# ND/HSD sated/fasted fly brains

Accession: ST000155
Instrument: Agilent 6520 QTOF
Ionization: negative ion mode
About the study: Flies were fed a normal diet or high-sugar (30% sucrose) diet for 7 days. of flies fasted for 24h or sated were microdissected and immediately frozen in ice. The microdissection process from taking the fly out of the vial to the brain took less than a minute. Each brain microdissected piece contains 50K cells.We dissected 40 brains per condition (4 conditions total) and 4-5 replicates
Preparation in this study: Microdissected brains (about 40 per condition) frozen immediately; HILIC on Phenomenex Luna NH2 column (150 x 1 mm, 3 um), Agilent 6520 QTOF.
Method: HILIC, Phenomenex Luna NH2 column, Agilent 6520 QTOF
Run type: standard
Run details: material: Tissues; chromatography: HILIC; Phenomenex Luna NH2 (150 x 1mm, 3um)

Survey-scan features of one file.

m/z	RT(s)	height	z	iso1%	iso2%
537.811	1619	9.6e2	-	-	-
332.894	1619	9.5e2	-	-	-
492.800	1619	7.9e2	1	41	-
701.797	1619	6.9e2	-	-	-
165.135	1619	6.6e2	-	-	-
174.060	1619	6.6e2	-	-	-
558.060	1619	6.5e2	-	-	-
195.936	1619	6.3e2	-	-	-
519.988	1619	6.1e2	-	-	-
253.020	1620	1.0e3	-	-	-
374.858	1620	1.0e3	-	-	-
287.914	1620	9.8e2	-	-	-
397.041	1620	7.0e2	-	-	-
176.930	1621	1.3e3	-	-	-
317.889	1621	8.1e2	-	-	-
330.849	1621	7.8e2	-	-	-
372.965	1621	7.0e2	-	-	-
252.924	1621	6.1e2	-	-	-
345.010	1622	6.2e2	-	-	-
366.888	1623	6.5e2	-	-	-
560.806	1624	1.3e3	-	-	-
276.881	1624	1.1e3	-	-	-
134.970	1624	1.1e3	-	-	-
621.828	1625	8.4e2	-	-	-
330.912	1626	1.4e3	-	-	-
276.930	1626	1.1e3	-	-	-
319.889	1626	8.3e2	-	-	-
206.999	1626	8.0e2	-	-	-
716.759	1626	7.5e2	-	-	-
390.871	1626	6.1e2	-	-	-
353.858	1627	1.8e3	-	-	-
442.870	1627	1.6e3	-	-	-
285.093	1627	7.5e2	-	-	-
293.175	1627	6.2e2	-	-	-
371.868	1628	1.8e3	-	-	-
501.839	1628	1.6e3	-	-	-
226.009	1628	1.3e3	-	-	-
374.853	1628	1.2e3	-	-	-
559.807	1628	6.7e2	-	-	-
177.041	1628	6.6e2	-	-	-
622.822	1629	1.5e3	-	-	-
379.908	1629	1.3e3	-	-	-
285.048	1629	1.3e3	-	-	-
537.804	1629	1.1e3	-	-	-
152.933	1629	8.2e2	-	-	-
459.830	1629	7.8e2	-	-	-
463.994	1629	7.7e2	-	-	-
701.805	1629	7.6e2	-	-	-
209.935	1629	7.2e2	-	-	-
804.770	1629	7.1e2	-	-	-
200.002	1629	6.9e2	-	-	-
544.852	1629	6.7e2	1	50	-
416.269	1630	1.1e3	-	-	-
658.792	1630	1.1e3	-	-	-
276.928	1630	9.9e2	-	-	-
699.796	1630	9.2e2	-	-	-
759.769	1630	8.6e2	-	-	-
735.768	1630	8.4e2	-	-	-
397.041	1630	8.1e2	-	-	-
597.814	1630	8.0e2	-	-	-
157.945	1630	6.2e2	-	-	-
637.786	1631	1.0e3	-	-	-
761.771	1631	6.9e2	-	-	-
312.981	1632	1.0e3	-	-	-
96.970	1632	8.9e2	-	-	-
356.992	1632	8.8e2	-	-	-
593.780	1632	6.8e2	-	-	-
186.974	1633	1.9e3	-	-	-
595.789	1633	1.3e3	-	-	-
554.817	1633	1.3e3	-	-	-
174.061	1633	9.6e2	-	-	-
315.026	1633	9.6e2	-	-	-
330.845	1633	8.5e2	-	-	-
492.800	1633	8.2e2	-	-	-
175.955	1633	7.4e2	-	-	-
289.911	1633	7.0e2	-	-	-
366.891	1633	6.7e2	-	-	-
623.818	1633	6.5e2	-	-	-
192.071	1633	6.3e2	-	-	-
176.045	1634	1.5e3	-	-	-
516.802	1634	1.1e3	-	-	-
134.973	1634	8.5e2	-	-	-
434.970	1634	6.7e2	-	-	-
158.927	1634	6.3e2	-	-	-
304.168	1634	6.3e2	-	-	-
150.935	1635	1.7e3	-	-	-
478.839	1635	1.2e3	-	-	-
543.959	1635	1.1e3	-	-	-
275.881	1635	1.1e3	-	-	-
319.887	1635	7.9e2	-	-	-
459.308	1635	6.5e2	-	-	-
399.863	1636	1.6e3	-	-	-
431.834	1636	1.1e3	-	-	-
212.913	1637	1.2e3	-	-	-
272.882	1637	1.0e3	-	-	-
491.801	1637	8.9e2	-	-	-
581.943	1637	8.0e2	-	-	-
864.738	1637	6.7e2	-	-	-
332.902	1637	6.4e2	-	-	-
648.805	1637	6.3e2	-	-	-
551.816	1638	9.7e2	-	-	-
581.816	1638	7.8e2	1	47	-
235.925	1638	7.5e2	-	-	-
211.924	1638	6.3e2	-	-	-
544.845	1639	8.8e2	-	-	-
559.937	1639	7.4e2	-	-	-
726.787	1639	7.2e2	-	-	-
345.011	1639	6.2e2	-	-	-
1002.923	1640	1.4e3	-	-	-
114.926	1640	1.3e3	-	-	-
174.056	1640	1.2e3	-	-	-
544.964	1640	7.8e2	-	-	-
1062.018	1640	6.7e2	-	-	-
254.906	1641	1.4e3	-	-	-
330.986	1641	8.7e2	-	-	-
494.957	1641	8.6e2	-	-	-
380.968	1641	8.5e2	-	-	-
198.996	1641	7.3e2	-	-	-
366.891	1641	7.0e2	-	-	-
340.892	1641	6.6e2	-	-	-
354.856	1642	1.8e3	-	-	-
141.017	1642	1.3e3	-	-	-
684.790	1642	8.2e2	-	-	-
804.765	1642	6.9e2	1	68	-
356.849	1642	6.6e2	-	-	-
249.973	1642	6.4e2	-	-	-
674.796	1642	6.1e2	-	-	-
461.307	1642	6.1e2	-	-	-
317.893	1643	8.3e2	-	-	-
761.764	1643	7.4e2	-	-	-
604.815	1643	6.7e2	-	-	-
293.176	1644	9.0e2	-	-	-
561.814	1644	6.7e2	-	-	-
596.810	1645	1.3e3	-	-	-
558.064	1645	6.4e2	-	-	-
786.757	1645	6.3e2	-	-	-
337.060	1646	8.0e2	-	-	-
271.878	1646	6.6e2	-	-	-
432.832	1647	9.7e2	-	-	-
320.887	1647	6.6e2	-	-	-
272.878	1648	7.2e2	-	-	-
330.849	1648	6.9e2	-	-	-
354.856	1649	1.5e3	-	-	-
439.113	1649	1.3e3	-	-	-
343.992	1649	7.5e2	-	-	-
550.763	1650	7.8e2	-	-	-
176.980	1650	7.7e2	-	-	-
313.903	1650	7.2e2	-	-	-
177.041	1650	6.7e2	-	-	-
621.823	1651	7.7e2	-	-	-
380.967	1651	7.6e2	-	-	-
517.089	1651	6.9e2	-	-	-
400.864	1652	7.6e2	-	-	-
597.820	1652	6.9e2	-	-	-
538.804	1652	6.3e2	-	-	-
152.930	1653	1.1e3	-	-	-
233.045	1653	1.1e3	-	-	-
212.918	1654	1.1e3	-	-	-
700.790	1654	7.9e2	-	-	-
249.160	1654	6.3e2	-	-	-
283.264	1655	1.6e3	-	-	-
213.011	1655	1.4e3	-	-	-
114.926	1655	1.1e3	-	-	-
205.159	1655	6.5e2	-	-	-
631.799	1655	6.0e2	-	-	-
330.913	1656	1.2e3	-	-	-
285.097	1656	8.6e2	-	-	-
371.871	1657	1.1e3	-	-	-
672.752	1658	8.4e2	-	-	-
478.839	1660	1.1e3	-	-	-
141.015	1660	8.0e2	-	-	-
337.063	1661	8.2e2	-	-	-
593.785	1661	6.6e2	-	-	-
595.798	1662	1.2e3	-	-	-
630.794	1662	1.0e3	-	-	-
417.075	1662	6.9e2	-	-	-
538.949	1662	6.4e2	-	-	-
198.955	1663	6.5e2	-	-	-
291.085	1664	1.3e3	-	-	-
193.055	1664	8.8e2	-	-	-
272.878	1664	7.5e2	-	-	-
491.801	1664	7.3e2	-	-	-
247.048	1664	6.6e2	-	-	-
209.934	1665	1.3e3	-	-	-
174.059	1665	1.1e3	-	-	-
353.856	1666	1.1e3	-	-	-
537.807	1667	1.2e3	-	-	-
366.885	1667	9.2e2	-	-	-
276.877	1667	8.3e2	-	-	-
434.971	1667	6.3e2	-	-	-
640.787	1668	8.9e2	-	-	-
613.784	1668	8.8e2	-	-	-
312.978	1668	6.6e2	-	-	-
716.755	1668	6.4e2	-	-	-
226.009	1669	6.6e2	-	-	-
227.202	1670	9.4e2	-	-	-
379.909	1670	7.9e2	-	-	-
397.042	1670	6.3e2	-	-	-
212.915	1672	1.2e3	-	-	-
366.892	1672	7.3e2	-	-	-
290.906	1672	6.9e2	-	-	-
233.043	1673	9.4e2	-	-	-
640.779	1673	9.3e2	-	-	-
786.751	1673	6.2e2	-	-	-
560.805	1674	9.8e2	-	-	-
372.868	1674	9.0e2	-	-	-
622.820	1675	9.5e2	-	-	-
516.800	1675	7.6e2	-	-	-
134.975	1675	7.3e2	-	-	-
116.994	1675	6.9e2	-	-	-
340.889	1675	6.8e2	-	-	-
968.000	1675	6.3e2	-	-	-
208.069	1676	1.6e3	-	-	-
595.785	1677	1.1e3	-	-	-
356.989	1677	6.7e2	-	-	-
268.155	1677	6.1e2	-	-	-
708.775	1678	8.3e2	-	-	-
276.926	1678	6.7e2	-	-	-
339.900	1679	8.2e2	-	-	-
313.904	1679	6.9e2	-	-	-
209.068	1679	6.7e2	-	-	-
225.515	1681	7.9e2	-	-	-
356.995	1681	7.8e2	-	-	-
177.039	1681	7.3e2	-	-	-
760.771	1681	6.4e2	-	-	-
380.905	1682	1.7e3	-	-	-
255.234	1682	1.6e3	-	-	-
287.911	1682	1.5e3	-	-	-
194.936	1685	1.7e3	-	-	-
553.818	1685	1.5e3	-	-	-
173.076	1685	1.3e3	-	-	-
459.829	1685	7.5e2	-	-	-
690.763	1685	6.6e2	-	-	-
364.889	1686	1.5e3	-	-	-
196.907	1686	1.1e3	-	-	-
176.977	1686	6.4e2	-	-	-
138.935	1687	1.0e3	-	-	-
431.838	1687	7.2e2	-	-	-
177.038	1687	7.1e2	-	-	-
152.932	1688	9.8e2	-	-	-
195.032	1688	7.5e2	-	-	-
339.896	1689	1.1e3	-	-	-
272.882	1689	7.4e2	-	-	-
435.085	1690	1.3e3	-	-	-
253.019	1690	1.3e3	-	-	-
171.138	1691	1.2e3	-	-	-
554.818	1691	1.1e3	-	-	-
655.793	1691	8.9e2	-	-	-
233.043	1691	8.3e2	-	-	-
176.930	1691	7.8e2	-	-	-
516.801	1692	1.0e3	-	-	-
478.837	1692	9.2e2	-	-	-
166.020	1692	8.5e2	-	-	-
285.049	1693	9.7e2	-	-	-
212.913	1693	9.4e2	-	-	-
198.952	1693	7.4e2	-	-	-
477.839	1694	1.6e3	-	-	-
289.909	1694	6.7e2	-	-	-
235.918	1694	6.0e2	-	-	-
255.233	1695	1.9e3	-	-	-
372.864	1695	9.4e2	-	-	-
285.098	1695	9.1e2	-	-	-
293.176	1695	9.0e2	-	-	-
593.778	1695	8.1e2	-	-	-
366.888	1695	7.0e2	-	-	-
726.795	1696	7.1e2	-	-	-
186.974	1698	1.6e3	-	-	-
656.791	1698	1.5e3	-	-	-
501.839	1698	1.0e3	-	-	-
312.986	1698	7.9e2	-	-	-
760.771	1698	7.1e2	-	-	-
614.783	1698	6.6e2	-	-	-
195.034	1698	6.5e2	-	-	-
413.873	1699	1.5e3	-	-	-
413.823	1699	1.5e3	-	-	-
209.932	1699	1.0e3	-	-	-
544.846	1699	6.8e2	-	-	-
708.778	1700	6.8e2	-	-	-
372.869	1701	9.0e2	-	-	-
630.791	1701	8.7e2	-	-	-
516.798	1701	8.4e2	-	-	-
254.906	1701	7.7e2	-	-	-
199.170	1702	7.7e2	-	-	-
276.929	1702	6.8e2	-	-	-
285.100	1703	1.0e3	-	-	-
253.017	1703	7.4e2	-	-	-
285.048	1704	1.1e3	-	-	-
209.068	1704	8.8e2	-	-	-
379.906	1704	6.7e2	-	-	-
435.080	1705	9.1e2	-	-	-
339.900	1707	8.2e2	-	-	-
502.835	1707	7.3e2	-	-	-
380.968	1707	6.5e2	-	-	-
134.972	1708	8.1e2	-	-	-
254.906	1708	6.3e2	-	-	-
330.917	1709	9.2e2	-	-	-
516.809	1709	8.7e2	-	-	-
354.856	1710	1.3e3	-	-	-
196.904	1711	1.2e3	-	-	-
177.040	1711	7.9e2	-	-	-
658.791	1711	6.6e2	-	-	-
654.739	1711	6.4e2	-	-	-
596.801	1712	1.1e3	-	-	-
285.096	1712	1.1e3	-	-	-
371.867	1712	9.7e2	-	-	-
256.237	1712	6.0e2	-	-	-
176.930	1713	8.5e2	-	-	-
432.832	1713	7.2e2	-	-	-
317.888	1713	6.2e2	-	-	-
400.860	1714	7.2e2	-	-	-
614.782	1714	7.0e2	-	-	-
116.998	1714	6.5e2	-	-	-
150.938	1715	1.4e3	-	-	-
115.077	1715	8.4e2	-	-	-
442.015	1715	6.1e2	-	-	-
209.932	1716	9.0e2	-	-	-
577.819	1717	1.8e3	-	-	-
260.918	1717	1.0e3	-	-	-
120.039	1717	7.8e2	-	-	-
657.797	1717	6.6e2	-	-	-
330.847	1718	6.3e2	-	-	-
630.796	1719	7.9e2	1	44	-
332.904	1719	6.3e2	-	-	-
478.841	1720	8.1e2	-	-	-
366.887	1720	7.6e2	-	-	-
141.016	1720	7.0e2	-	-	-
266.150	1721	7.9e2	-	-	-
247.043	1721	6.3e2	-	-	-
270.884	1722	1.6e3	-	-	-
152.931	1722	9.8e2	-	-	-
330.916	1722	8.6e2	-	-	-
174.059	1722	7.7e2	-	-	-
581.817	1722	7.6e2	-	-	-
254.903	1722	6.8e2	-	-	-
272.880	1724	8.2e2	-	-	-
311.905	1725	1.3e3	-	-	-
622.822	1725	8.2e2	-	-	-
227.202	1725	8.1e2	-	-	-
199.172	1725	6.8e2	-	-	-
285.099	1726	1.2e3	-	-	-
193.056	1726	8.6e2	-	-	-
431.829	1726	7.5e2	-	-	-
114.927	1727	8.2e2	-	-	-
312.986	1727	6.2e2	-	-	-
372.867	1728	6.8e2	-	-	-
374.860	1728	6.1e2	-	-	-
177.040	1729	9.4e2	-	-	-
413.822	1730	1.3e3	-	-	-
358.879	1731	1.2e3	-	-	-
275.879	1731	7.9e2	-	-	-
459.830	1731	6.8e2	-	-	-
199.169	1731	6.4e2	-	-	-
214.913	1732	1.5e3	-	-	-
477.836	1732	1.2e3	-	-	-
595.786	1732	9.3e2	-	-	-
478.836	1732	7.6e2	-	-	-
640.778	1733	7.5e2	-	-	-
318.888	1734	1.9e3	-	-	-
413.861	1735	1.5e3	-	-	-
195.036	1735	7.4e2	-	-	-
312.980	1735	6.1e2	-	-	-
122.032	1736	6.2e2	-	-	-
285.049	1737	9.8e2	-	-	-
174.062	1737	7.9e2	-	-	-
442.874	1737	6.6e2	-	-	-
212.914	1738	9.2e2	-	-	-
516.797	1738	8.5e2	-	-	-
417.076	1738	7.7e2	-	-	-
198.956	1738	6.1e2	-	-	-
435.085	1739	1.5e3	1	37	-
330.913	1739	9.5e2	-	-	-
372.864	1739	7.6e2	-	-	-
560.804	1740	9.2e2	-	-	-
614.783	1740	6.8e2	-	-	-
640.785	1741	7.5e2	-	-	-
312.986	1741	7.3e2	-	-	-
356.994	1742	8.9e2	-	-	-
199.171	1742	8.1e2	-	-	-
134.974	1742	6.4e2	-	-	-
120.038	1743	9.9e2	-	-	-
209.067	1743	8.1e2	-	-	-
247.049	1743	6.9e2	-	-	-
366.888	1743	6.9e2	-	-	-
380.906	1746	1.3e3	-	-	-
502.835	1746	7.5e2	-	-	-
138.939	1747	8.4e2	-	-	-
434.971	1747	7.8e2	-	-	-
478.841	1747	6.9e2	-	-	-
138.936	1748	1.0e3	-	-	-
196.906	1748	1.0e3	-	-	-
595.781	1748	9.2e2	-	-	-
114.926	1748	9.0e2	-	-	-
516.807	1748	8.2e2	-	-	-
254.909	1748	6.4e2	-	-	-
152.932	1749	1.0e3	-	-	-
313.908	1749	7.0e2	-	-	-
117.000	1749	6.7e2	-	-	-
143.108	1750	1.4e3	-	-	-
374.850	1750	6.2e2	-	-	-
417.070	1751	6.9e2	-	-	-
